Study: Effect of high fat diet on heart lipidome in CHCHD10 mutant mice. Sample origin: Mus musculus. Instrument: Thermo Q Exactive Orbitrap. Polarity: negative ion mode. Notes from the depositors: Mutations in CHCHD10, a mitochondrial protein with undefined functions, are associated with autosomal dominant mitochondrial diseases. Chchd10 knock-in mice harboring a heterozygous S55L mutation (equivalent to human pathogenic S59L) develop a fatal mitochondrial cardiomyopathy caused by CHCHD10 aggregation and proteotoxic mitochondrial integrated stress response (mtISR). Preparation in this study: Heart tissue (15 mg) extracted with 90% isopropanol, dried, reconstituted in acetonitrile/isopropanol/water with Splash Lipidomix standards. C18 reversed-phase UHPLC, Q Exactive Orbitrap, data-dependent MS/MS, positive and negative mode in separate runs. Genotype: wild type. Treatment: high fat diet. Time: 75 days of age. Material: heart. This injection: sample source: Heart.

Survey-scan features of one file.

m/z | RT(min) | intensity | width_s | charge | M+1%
834.5652 | 16.94 | 4.5e7 | 13 | 1 | 51
1546.0842 | 16.94 | 6.0e6 | 10 | 1 | 92
802.5605 | 16.96 | 2.3e8 | 13 | 1 | 48
1560.1218 | 16.96 | 5.9e6 | 10 | 1 | 99
870.5477 | 16.96 | 2.3e6 | 14 | 1 | 56
1592.1256 | 16.96 | 1.9e6 | 8 | 1 | 79
819.5510 | 16.96 | 1.5e6 | 19 | 1 | 60
806.5711 | 16.96 | 1.2e6 | 10 | - | -
742.5384 | 16.98 | 2.5e6 | 13 | 1 | 49
802.6390 | 17.00 | 1.4e6 | 10 | - | -
793.5355 | 17.00 | 8.6e5 | 13 | 1 | 61
805.5695 | 17.02 | 6.3e6 | 14 | - | -
721.5032 | 17.02 | 1.7e6 | 10 | - | -
802.6216 | 17.02 | 1.0e6 | 10 | - | -
1568.0896 | 17.02 | 8.0e5 | 11 | 1 | 102
861.5495 | 17.05 | 4.9e7 | 10 | 1 | 49
810.5291 | 17.05 | 2.9e7 | 13 | 1 | 51
1586.1369 | 17.05 | 3.1e6 | 9 | 1 | 105
1505.0786 | 17.05 | 2.2e6 | 9 | 1 | 83
1573.1036 | 17.05 | 8.2e5 | 15 | - | -
1595.1124 | 17.05 | 8.1e5 | 7 | - | -
828.5761 | 17.07 | 1.2e8 | 13 | 1 | 49
747.5184 | 17.07 | 9.0e7 | 11 | 1 | 44
860.5808 | 17.07 | 4.8e6 | 11 | 1 | 42
864.5775 | 17.07 | 3.5e6 | 10 | 1 | 56
1531.0936 | 17.07 | 1.2e6 | 11 | 1 | 114
768.5529 | 17.07 | 1.0e6 | 11 | 1 | 53
1496.0423 | 17.07 | 9.2e5 | 9 | 1 | 82
836.5432 | 17.13 | 7.2e6 | 14 | 1 | 52
814.5392 | 17.15 | 3.3e6 | 11 | 1 | 54
896.5636 | 17.17 | 1.9e6 | 14 | 1 | 61
845.5668 | 17.17 | 1.1e6 | 14 | 1 | 44
824.5446 | 17.19 | 1.4e6 | 14 | 1 | 50
749.5808 | 17.24 | 3.8e6 | 10 | 1 | 42
797.5341 | 17.24 | 3.6e6 | 9 | 1 | 53
738.5083 | 17.28 | 6.4e7 | 10 | 1 | 45
836.5807 | 17.28 | 1.9e7 | 10 | 1 | 53
806.4961 | 17.28 | 1.7e6 | 9 | 1 | 50
818.5341 | 17.32 | 2.6e6 | 13 | 1 | 54
786.5290 | 17.34 | 1.0e7 | 11 | 1 | 46
862.5964 | 17.34 | 3.1e6 | 11 | 1 | 61
1504.0371 | 17.34 | 1.1e6 | 8 | 1 | 126
1547.0877 | 17.34 | 8.8e5 | 9 | - | -
852.5759 | 17.36 | 6.8e7 | 10 | 1 | 51
920.5638 | 17.36 | 1.2e6 | 13 | 1 | 66
1572.0996 | 17.38 | 2.2e6 | 8 | 1 | 100
764.5237 | 17.40 | 1.4e8 | 10 | 1 | 49
1530.0533 | 17.40 | 2.4e6 | 9 | 1 | 95
832.5115 | 17.42 | 2.4e6 | 13 | 1 | 49
1548.0967 | 17.42 | 1.2e6 | 14 | 1 | 118
797.6044 | 17.44 | 1.5e7 | 10 | 1 | 47
911.5656 | 17.44 | 3.8e6 | 10 | 1 | 56
761.5821 | 17.44 | 2.1e6 | 10 | 1 | 47
878.5917 | 17.46 | 5.6e6 | 22 | 1 | 54
796.5980 | 17.46 | 1.1e6 | 9 | - | -
790.5374 | 17.47 | 9.4e6 | 14 | 1 | 51
887.5653 | 17.49 | 4.2e7 | 11 | 1 | 53
810.5655 | 17.49 | 3.2e7 | 10 | 1 | 50
1223.7630 | 17.53 | 1.8e6 | 10 | 1 | 72
776.5480 | 17.55 | 8.3e5 | 8 | 1 | 15
836.5810 | 17.57 | 2.0e7 | 10 | 1 | 55
840.5762 | 17.57 | 5.2e6 | 10 | 1 | 51
1207.7681 | 17.59 | 6.0e6 | 10 | 1 | 70
714.5081 | 17.63 | 2.8e7 | 10 | 1 | 44
899.5654 | 17.63 | 2.4e6 | 9 | 1 | 61
1538.0975 | 17.63 | 1.0e6 | 8 | 1 | 89
1462.0277 | 17.65 | 2.1e6 | 8 | 1 | 84
866.5922 | 17.65 | 9.7e5 | 11 | 1 | 58
814.5008 | 17.67 | 4.7e6 | 13 | 1 | 46
1494.0322 | 17.69 | 1.3e7 | 9 | 1 | 102
746.5134 | 17.70 | 3.6e8 | 10 | 1 | 49
740.5244 | 17.72 | 3.5e7 | 10 | 1 | 45
836.5447 | 17.72 | 2.8e7 | 11 | 1 | 51
776.5219 | 17.72 | 7.2e6 | 9 | 1 | 52
1488.0426 | 17.72 | 2.7e6 | 8 | 1 | 101
580.4947 | 17.72 | 2.5e6 | 9 | 1 | 31
809.5084 | 17.72 | 1.3e6 | 10 | - | -
597.4845 | 17.72 | 1.0e6 | 11 | 1 | 37
1520.0478 | 17.74 | 7.8e6 | 8 | 1 | 106
918.5866 | 17.74 | 3.7e6 | 10 | 1 | 61
1514.0560 | 17.74 | 1.1e6 | 9 | 1 | 84
812.5446 | 17.76 | 8.2e6 | 11 | 1 | 45
772.5285 | 17.80 | 1.5e8 | 10 | 1 | 52
1546.0630 | 17.80 | 2.8e6 | 8 | 1 | 105
840.5159 | 17.80 | 2.6e6 | 9 | 1 | 60
812.5813 | 17.82 | 6.0e6 | 10 | 1 | 47
786.5650 | 17.84 | 7.5e6 | 9 | 1 | 48
838.5963 | 17.86 | 8.7e6 | 10 | 1 | 51
816.5770 | 17.88 | 3.8e6 | 9 | 1 | 50
761.5336 | 17.88 | 2.5e6 | 9 | 1 | 41
1580.1047 | 17.88 | 1.1e6 | 11 | 1 | 117
854.5920 | 17.90 | 2.5e7 | 11 | 1 | 53
904.6075 | 17.91 | 1.2e6 | 10 | 1 | 48
878.5920 | 17.95 | 3.9e8 | 13 | 1 | 54
913.5811 | 17.95 | 5.4e6 | 13 | 1 | 58
895.5814 | 17.95 | 2.6e6 | 17 | 1 | 47
876.5751 | 17.95 | 1.8e6 | 5 | - | -
799.5484 | 17.95 | 1.5e6 | 11 | 1 | 43
219.6504 | 17.95 | 1.0e6 | 13 | - | -
946.5791 | 17.97 | 4.3e6 | 16 | 1 | 57
818.5696 | 17.97 | 3.1e6 | 13 | 1 | 57
868.5639 | 17.97 | 2.7e6 | 13 | 1 | 64
764.5236 | 17.99 | 4.4e7 | 10 | 1 | 48
878.6620 | 17.99 | 1.6e6 | 13 | 1 | 44
1598.1145 | 17.99 | 1.5e6 | 9 | 1 | 107
798.5440 | 17.99 | 1.3e6 | 10 | - | -
887.5648 | 18.01 | 6.4e6 | 13 | 1 | 51
922.5808 | 18.01 | 2.4e6 | 13 | 1 | 61
1543.1448 | 18.03 | 1.3e6 | 8 | 1 | 84
709.5519 | 18.07 | 2.3e7 | 10 | 1 | 41
790.5391 | 18.09 | 5.7e7 | 10 | 1 | 49
708.5457 | 18.09 | 1.4e6 | 10 | - | -
858.5270 | 18.09 | 1.2e6 | 9 | 1 | 52
788.5812 | 18.11 | 2.5e6 | 10 | 1 | 50
767.5405 | 18.11 | 1.9e6 | 21 | 1 | 24
836.5810 | 18.12 | 7.3e6 | 10 | 1 | 55
1556.1062 | 18.12 | 1.1e6 | 7 | 1 | 92
752.5229 | 18.16 | 4.8e6 | 10 | 1 | 46
790.5022 | 18.16 | 1.8e6 | 7 | 1 | 41
814.5966 | 18.16 | 1.3e6 | 9 | 1 | 42
1446.0332 | 18.16 | 1.1e6 | 7 | 1 | 79
722.5133 | 18.18 | 9.0e7 | 9 | 1 | 46
838.5595 | 18.20 | 1.2e7 | 9 | 1 | 55
894.5863 | 18.20 | 2.2e6 | 9 | - | -
760.5286 | 18.20 | 2.2e6 | 10 | - | -
1456.0742 | 18.20 | 1.5e6 | 6 | 1 | 75
1472.0481 | 18.20 | 1.4e6 | 7 | 1 | 113
846.5476 | 18.20 | 1.2e6 | 8 | 1 | 46
778.5607 | 18.22 | 7.5e7 | 9 | 1 | 47
1482.0894 | 18.22 | 3.1e6 | 8 | 1 | 98
816.5163 | 18.22 | 1.4e6 | 9 | 1 | 45
795.5506 | 18.22 | 1.2e6 | 10 | 1 | 74
1498.0637 | 18.22 | 1.0e6 | 8 | 1 | 92
748.5287 | 18.24 | 1.0e8 | 10 | 1 | 48
1508.1052 | 18.26 | 4.1e6 | 7 | 1 | 89
592.5286 | 18.26 | 3.9e6 | 8 | 1 | 39
1538.1357 | 18.26 | 2.3e6 | 8 | 1 | 120
863.5649 | 18.26 | 1.9e6 | 13 | 1 | 56
1253.0523 | 18.26 | 1.1e6 | 8 | 1 | 77
872.5622 | 18.28 | 2.9e6 | 9 | 1 | 51
565.5096 | 18.28 | 2.4e6 | 9 | 1 | 28
1279.0679 | 18.28 | 2.0e6 | 9 | 1 | 85
821.5657 | 18.28 | 1.7e6 | 10 | 1 | 50
794.5456 | 18.28 | 1.4e6 | 9 | - | -
643.5260 | 18.28 | 1.3e6 | 16 | 1 | 42
804.5763 | 18.30 | 2.6e8 | 10 | 1 | 49
1564.1522 | 18.30 | 6.8e6 | 8 | 1 | 102
744.5536 | 18.30 | 3.0e6 | 11 | 1 | 46
1535.1820 | 18.30 | 1.3e6 | 8 | 1 | 115
575.5383 | 18.32 | 6.5e7 | 10 | 1 | 38
775.5973 | 18.32 | 3.2e7 | 9 | 1 | 49
774.5445 | 18.32 | 1.3e7 | 10 | 1 | 44
574.5322 | 18.32 | 4.0e6 | 10 | - | -
529.5324 | 18.32 | 2.5e6 | 9 | 1 | 39
715.5718 | 18.32 | 1.0e6 | 7 | 1 | 34
1558.1209 | 18.34 | 1.5e6 | 10 | 1 | 91
1588.1466 | 18.34 | 1.0e6 | 7 | 1 | 87
1585.1959 | 18.35 | 1.3e6 | 7 | 1 | 95
854.5917 | 18.37 | 4.3e8 | 11 | 1 | 52
922.5792 | 18.37 | 3.4e6 | 11 | 1 | 49
844.5632 | 18.37 | 2.5e6 | 11 | 1 | 51
213.6506 | 18.37 | 1.0e6 | 10 | - | -
794.5737 | 18.43 | 3.6e6 | 9 | 1 | 44
871.5814 | 18.43 | 2.0e6 | 11 | - | -
880.6068 | 18.45 | 6.4e7 | 9 | 1 | 53
1321.0786 | 18.45 | 1.5e6 | 7 | 1 | 76
728.5242 | 18.45 | 8.8e5 | 8 | 1 | 44
766.5397 | 18.47 | 5.1e6 | 13 | 1 | 45
889.5811 | 18.47 | 4.0e6 | 8 | 1 | 48
1550.1151 | 18.47 | 3.3e6 | 9 | 1 | 100
902.5910 | 18.47 | 1.7e6 | 8 | 1 | 64
870.5813 | 18.47 | 8.5e5 | 9 | - | -
698.5130 | 18.49 | 9.7e6 | 11 | 1 | 41
816.5546 | 18.49 | 3.5e6 | 11 | 1 | 60
852.5745 | 18.49 | 9.5e5 | 5 | 1 | 47
790.5396 | 18.53 | 8.0e8 | 10 | 1 | 51
760.5291 | 18.53 | 6.5e6 | 11 | 1 | 51
801.6124 | 18.53 | 4.9e6 | 11 | 1 | 53
836.5441 | 18.53 | 3.4e6 | 7 | 1 | 47
751.5476 | 18.53 | 2.6e6 | 14 | 1 | 21
834.5305 | 18.53 | 1.6e6 | 10 | 1 | 71
789.9537 | 18.53 | 1.2e6 | 7 | 1 | 45
1490.0602 | 18.53 | 1.1e6 | 9 | 1 | 106
1582.0842 | 18.55 | 3.4e7 | 8 | 1 | 96
858.5261 | 18.55 | 5.0e6 | 13 | 1 | 58
818.5682 | 18.55 | 1.8e6 | 13 | 1 | 58
853.5354 | 18.56 | 8.0e5 | 11 | - | -
788.5465 | 18.60 | 1.1e7 | 13 | 1 | 42
724.5292 | 18.60 | 6.6e6 | 11 | 1 | 42
1576.1314 | 18.62 | 1.3e7 | 8 | 1 | 100
775.5494 | 18.64 | 7.8e6 | 18 | 1 | 59
862.5961 | 18.64 | 5.4e6 | 11 | 1 | 55
838.5961 | 18.64 | 4.7e6 | 11 | 1 | 47
831.6777 | 18.64 | 1.1e6 | 11 | - | -
830.5922 | 18.66 | 3.8e8 | 11 | 1 | 50
820.5625 | 18.66 | 2.4e6 | 13 | 1 | 50
770.5701 | 18.68 | 3.5e6 | 9 | 1 | 51
898.5795 | 18.70 | 5.7e6 | 13 | 1 | 46
847.5814 | 18.70 | 3.0e6 | 13 | 1 | 45
892.6084 | 18.70 | 2.5e6 | 10 | 1 | 52
828.5770 | 18.70 | 2.5e6 | 5 | 1 | 43
874.5817 | 18.70 | 1.5e6 | 5 | 1 | 46
207.6505 | 18.70 | 9.3e5 | 10 | - | -
814.5591 | 18.70 | 8.3e5 | 26 | - | -
831.6611 | 18.70 | 8.0e5 | 8 | - | -
906.5866 | 18.72 | 1.0e6 | 11 | 1 | 46
1534.1212 | 18.74 | 1.9e6 | 7 | 1 | 92
748.5290 | 18.76 | 5.0e7 | 10 | 1 | 51
778.5382 | 18.76 | 1.2e6 | 8 | 1 | 56
816.5172 | 18.79 | 1.0e6 | 8 | 1 | 52
690.5082 | 18.79 | 1.0e6 | 9 | 1 | 45
1261.8150 | 18.79 | 8.4e5 | 8 | 1 | 66
774.5442 | 18.81 | 1.2e7 | 8 | - | -
716.5239 | 18.83 | 1.2e7 | 9 | 1 | 43
906.6233 | 18.85 | 3.8e6 | 9 | 1 | 62
801.5654 | 18.85 | 2.9e6 | 9 | 1 | 48
1552.1315 | 18.85 | 2.8e6 | 9 | 1 | 95
1516.0746 | 18.85 | 1.3e6 | 7 | 1 | 99
1484.0701 | 18.85 | 8.2e5 | 7 | 1 | 108
834.5274 | 18.87 | 6.1e6 | 17 | 1 | 50
840.6113 | 18.87 | 2.4e6 | 13 | 1 | 57
1558.0828 | 18.87 | 2.1e6 | 13 | 1 | 92
1251.7945 | 18.87 | 1.4e6 | 9 | 1 | 64
829.5343 | 18.87 | 1.1e6 | 15 | - | -
864.6120 | 18.89 | 1.8e6 | 22 | 1 | 56
764.5258 | 18.91 | 3.7e6 | 6 | 1 | 65
810.5301 | 18.91 | 2.1e6 | 6 | 1 | 68
812.5459 | 18.91 | 1.8e6 | 6 | - | -
780.5542 | 18.91 | 9.8e5 | 5 | 1 | 43
766.5396 | 18.93 | 6.3e8 | 11 | 1 | 48
1534.0848 | 18.93 | 3.3e7 | 9 | 1 | 95
1235.7998 | 18.93 | 3.3e6 | 10 | 1 | 66
836.5343 | 18.93 | 1.0e6 | 18 | - | -
1556.0641 | 18.93 | 9.0e5 | 9 | 1 | 74
765.9799 | 18.93 | 8.6e5 | 10 | 1 | 49
880.6072 | 18.95 | 7.5e7 | 13 | 1 | 54
1560.0975 | 18.95 | 4.2e6 | 10 | 1 | 83
736.5301 | 18.95 | 1.8e6 | 11 | 1 | 52
820.5875 | 18.95 | 1.5e6 | 14 | 1 | 63
777.6102 | 18.95 | 1.0e6 | 13 | 1 | 43
792.5541 | 18.97 | 4.1e7 | 11 | 1 | 51
948.5939 | 18.97 | 8.2e5 | 16 | 1 | 56
762.5436 | 18.98 | 1.2e6 | 10 | 1 | 43
1578.1466 | 19.00 | 3.2e6 | 10 | 1 | 100
856.6073 | 19.02 | 4.9e7 | 11 | 1 | 53
924.5961 | 19.02 | 1.1e6 | 13 | - | -
762.5681 | 19.02 | 9.2e5 | 10 | 1 | 42
788.5806 | 19.06 | 5.7e6 | 10 | 1 | 41
818.5929 | 19.06 | 4.8e6 | 10 | 1 | 44
838.5967 | 19.08 | 5.5e6 | 9 | 1 | 49
789.6133 | 19.08 | 5.5e6 | 8 | 1 | 46
1233.7346 | 19.08 | 3.9e6 | 11 | 1 | 74
868.6069 | 19.10 | 3.0e6 | 9 | 1 | 64
1510.0846 | 19.12 | 1.6e6 | 7 | 1 | 85
810.5270 | 19.14 | 2.4e6 | 9 | 1 | 40
742.5400 | 19.16 | 1.3e8 | 9 | 1 | 46
800.5597 | 19.16 | 6.1e6 | 10 | 1 | 55
1486.0840 | 19.16 | 1.8e6 | 7 | 1 | 86
572.4819 | 19.16 | 1.3e6 | 10 | 1 | 48
599.5007 | 19.18 | 7.0e6 | 10 | 1 | 40
1542.0894 | 19.18 | 2.0e6 | 14 | 1 | 86
536.5039 | 19.18 | 9.0e5 | 9 | 1 | 39
650.4978 | 19.18 | 8.5e5 | 11 | 1 | 36
582.5103 | 19.20 | 3.1e7 | 9 | 1 | 37
1518.0899 | 19.20 | 8.0e6 | 8 | 1 | 96
804.5510 | 19.20 | 3.8e6 | 9 | 1 | 46
780.5536 | 19.20 | 2.5e6 | 13 | 1 | 52
1312.0554 | 19.20 | 1.4e6 | 8 | 1 | 96
774.5446 | 19.21 | 3.9e8 | 11 | 1 | 51
1550.0949 | 19.21 | 1.4e7 | 9 | 1 | 98
842.5320 | 19.21 | 4.9e6 | 13 | 1 | 55
764.5834 | 19.21 | 1.9e6 | 11 | 1 | 51
815.6295 | 19.21 | 1.6e6 | 10 | 1 | 39
750.5447 | 19.23 | 2.9e7 | 10 | 1 | 48
790.5938 | 19.23 | 3.9e6 | 11 | 1 | 44
1526.0950 | 19.23 | 2.1e6 | 9 | 1 | 104
837.5397 | 19.25 | 9.6e5 | 13 | 1 | 56
840.6131 | 19.31 | 1.6e6 | 9 | 1 | 54
882.6230 | 19.33 | 4.3e7 | 10 | 1 | 55
608.5261 | 19.33 | 8.1e6 | 10 | 1 | 39
844.6076 | 19.33 | 3.3e6 | 8 | 1 | 46
625.5161 | 19.33 | 3.2e6 | 8 | 1 | 42
814.5958 | 19.33 | 1.4e6 | 9 | 1 | 45
804.5785 | 19.33 | 1.2e6 | 20 | 1 | 47
950.6090 | 19.33 | 9.1e5 | 9 | 1 | 58
866.6287 | 19.33 | 8.5e5 | 10 | 1 | 58
1209.7341 | 19.37 | 1.8e6 | 15 | 1 | 74
818.5699 | 19.37 | 1.6e6 | 11 | 1 | 76
1568.1042 | 19.39 | 2.3e6 | 10 | 1 | 90
1159.7195 | 19.39 | 1.5e6 | 11 | 1 | 69
906.6239 | 19.39 | 1.5e6 | 11 | 1 | 55
1560.0986 | 19.41 | 8.5e5 | 10 | 1 | 90
792.5550 | 19.43 | 2.7e8 | 10 | 1 | 51
1586.1150 | 19.43 | 6.3e6 | 8 | 1 | 99
860.5426 | 19.43 | 5.0e6 | 11 | 1 | 55
762.5439 | 19.44 | 9.3e5 | 9 | 1 | 52
1562.1117 | 19.46 | 1.0e6 | 8 | 1 | 85
768.5547 | 19.48 | 1.7e7 | 10 | 1 | 50
1249.8154 | 19.48 | 1.3e6 | 9 | 1 | 85
674.5126 | 19.54 | 9.3e5 | 9 | 1 | 44
864.6114 | 19.54 | 8.7e5 | 10 | 1 | 47
780.5542 | 19.56 | 4.4e6 | 8 | 1 | 49
1207.7160 | 19.56 | 1.8e6 | 10 | 1 | 70
1544.1044 | 19.56 | 1.2e6 | 8 | 1 | 110
1185.7347 | 19.58 | 1.2e8 | 9 | 1 | 71
818.5323 | 19.58 | 2.2e6 | 9 | 1 | 51
962.6778 | 19.58 | 1.1e6 | 10 | 1 | 58
750.5445 | 19.60 | 1.3e8 | 9 | 1 | 48
1502.0949 | 19.60 | 1.8e6 | 7 | 1 | 94
776.5599 | 19.62 | 6.4e7 | 10 | 1 | 51
806.5921 | 19.62 | 2.5e7 | 9 | 1 | 49
700.5287 | 19.62 | 7.0e6 | 10 | 1 | 44
1528.1095 | 19.62 | 1.7e6 | 8 | 1 | 101
1235.7489 | 19.62 | 1.2e6 | 24 | - | -
844.5464 | 19.62 | 8.9e5 | 10 | 1 | 56
1538.1519 | 19.64 | 4.1e6 | 8 | 1 | 97
1564.1677 | 19.64 | 2.1e6 | 10 | 1 | 105
832.6077 | 19.69 | 1.7e8 | 11 | 1 | 50
772.5845 | 19.69 | 1.8e6 | 10 | 1 | 49
822.5786 | 19.69 | 1.5e6 | 11 | 1 | 59
900.5952 | 19.71 | 3.5e6 | 11 | 1 | 50
849.5967 | 19.71 | 1.9e6 | 14 | 1 | 58
803.6289 | 19.73 | 5.3e7 | 9 | 1 | 51
1591.2380 | 19.73 | 1.8e6 | 7 | 1 | 95
743.6032 | 19.73 | 1.1e6 | 9 | 1 | 47
584.5262 | 19.73 | 1.1e6 | 10 | 1 | 42
842.5908 | 19.73 | 9.2e5 | 14 | 1 | 55
871.6157 | 19.75 | 1.4e6 | 12 | 1 | 47
855.6596 | 19.77 | 6.7e6 | 13 | 1 | 53
794.5707 | 19.81 | 3.8e7 | 10 | 1 | 49
1236.7538 | 19.81 | 9.2e5 | 24 | - | -
756.5549 | 19.81 | 8.3e5 | 12 | 1 | 51
858.6230 | 19.83 | 3.4e7 | 10 | 1 | 53
1211.7508 | 19.83 | 5.7e6 | 12 | 1 | 76
818.5705 | 19.83 | 2.3e6 | 10 | 1 | 49
778.5756 | 19.85 | 9.4e6 | 10 | 1 | 47
788.5609 | 19.85 | 2.3e6 | 9 | 1 | 51
862.5579 | 19.85 | 1.0e6 | 12 | 1 | 43
726.5448 | 19.87 | 4.2e7 | 9 | 1 | 46
829.6447 | 19.87 | 1.0e7 | 10 | 1 | 51
764.5599 | 19.87 | 1.0e6 | 13 | 1 | 46
581.5264 | 19.89 | 1.9e7 | 10 | 1 | 39
596.5261 | 19.89 | 2.7e6 | 8 | 1 | 36
794.5346 | 19.89 | 1.5e6 | 9 | 1 | 56
613.5162 | 19.89 | 1.2e6 | 10 | 1 | 36
926.6108 | 19.89 | 1.1e6 | 14 | 1 | 57
598.5165 | 19.90 | 7.2e6 | 10 | 1 | 36
571.4977 | 19.90 | 1.2e6 | 10 | 1 | 36
649.5141 | 19.90 | 8.9e5 | 10 | 1 | 37
802.5764 | 19.98 | 1.6e6 | 10 | 1 | 60
1263.8315 | 19.98 | 1.2e6 | 9 | 1 | 79
806.5668 | 20.00 | 1.4e6 | 9 | 1 | 50
776.5603 | 20.04 | 4.3e7 | 10 | 1 | 50
844.5476 | 20.04 | 2.4e6 | 9 | 1 | 51
718.5399 | 20.06 | 2.7e6 | 9 | 1 | 42
729.5639 | 20.06 | 1.0e6 | 10 | 1 | 28
744.5557 | 20.12 | 2.4e7 | 11 | 1 | 47
812.5434 | 20.14 | 1.5e6 | 11 | 1 | 50
875.6865 | 20.18 | 2.3e6 | 11 | 1 | 53
764.5605 | 20.18 | 1.2e6 | 9 | 1 | 50
846.6238 | 20.21 | 2.8e6 | 12 | 1 | 54
805.6442 | 20.21 | 1.1e6 | 12 | 1 | 47
770.5713 | 20.23 | 5.5e6 | 12 | 1 | 49
884.6392 | 20.23 | 9.3e5 | 12 | - | -
849.6706 | 20.27 | 1.2e6 | 9 | 1 | 48
800.6262 | 20.27 | 8.0e5 | 8 | 1 | 49
1187.7511 | 20.29 | 2.6e7 | 20 | 1 | 70
1209.7330 | 20.29 | 1.9e6 | 19 | 1 | 69
1161.7364 | 20.29 | 1.6e6 | 19 | 1 | 70
885.6349 | 20.29 | 1.4e6 | 11 | 1 | 44
817.6448 | 20.31 | 1.6e7 | 9 | 1 | 50
828.5920 | 20.31 | 3.5e6 | 9 | 1 | 52
802.5762 | 20.39 | 4.5e7 | 9 | 1 | 52
870.5636 | 20.39 | 2.3e6 | 12 | 1 | 54
778.5763 | 20.41 | 3.5e7 | 10 | 1 | 50
1213.7667 | 20.41 | 7.9e6 | 21 | 1 | 71
843.6603 | 20.41 | 3.3e6 | 13 | 1 | 53
846.5636 | 20.41 | 1.7e6 | 13 | 1 | 52
792.6130 | 20.43 | 1.0e6 | 10 | 1 | 47
678.5295 | 20.49 | 9.2e5 | 10 | 1 | 46
610.5420 | 20.51 | 3.7e7 | 9 | 1 | 41
627.5320 | 20.51 | 2.4e7 | 10 | 1 | 41
564.5348 | 20.51 | 1.0e6 | 8 | 1 | 38
600.5135 | 20.53 | 7.4e6 | 9 | 1 | 41
820.5866 | 20.53 | 8.3e5 | 10 | 1 | 46
780.5886 | 20.60 | 5.4e6 | 15 | 1 | 47
636.5576 | 20.62 | 1.4e7 | 10 | 1 | 45
653.5479 | 20.62 | 1.1e7 | 9 | 1 | 43
626.5291 | 20.62 | 3.2e6 | 9 | - | -
990.7107 | 20.66 | 1.3e6 | 9 | 1 | 65
778.5762 | 20.70 | 2.1e7 | 9 | 1 | 49
860.6393 | 20.70 | 7.3e6 | 10 | 1 | 54
702.5448 | 20.70 | 3.2e6 | 9 | 1 | 43
805.5955 | 20.70 | 3.1e6 | 15 | - | -
846.5640 | 20.70 | 1.3e6 | 9 | 1 | 58
857.6757 | 20.72 | 3.3e7 | 9 | 1 | 54
728.5605 | 20.72 | 6.9e6 | 10 | 1 | 46
834.6236 | 20.72 | 2.9e6 | 10 | 1 | 46
925.6635 | 20.72 | 2.3e6 | 10 | 1 | 60
874.6653 | 20.72 | 1.9e6 | 10 | 1 | 50
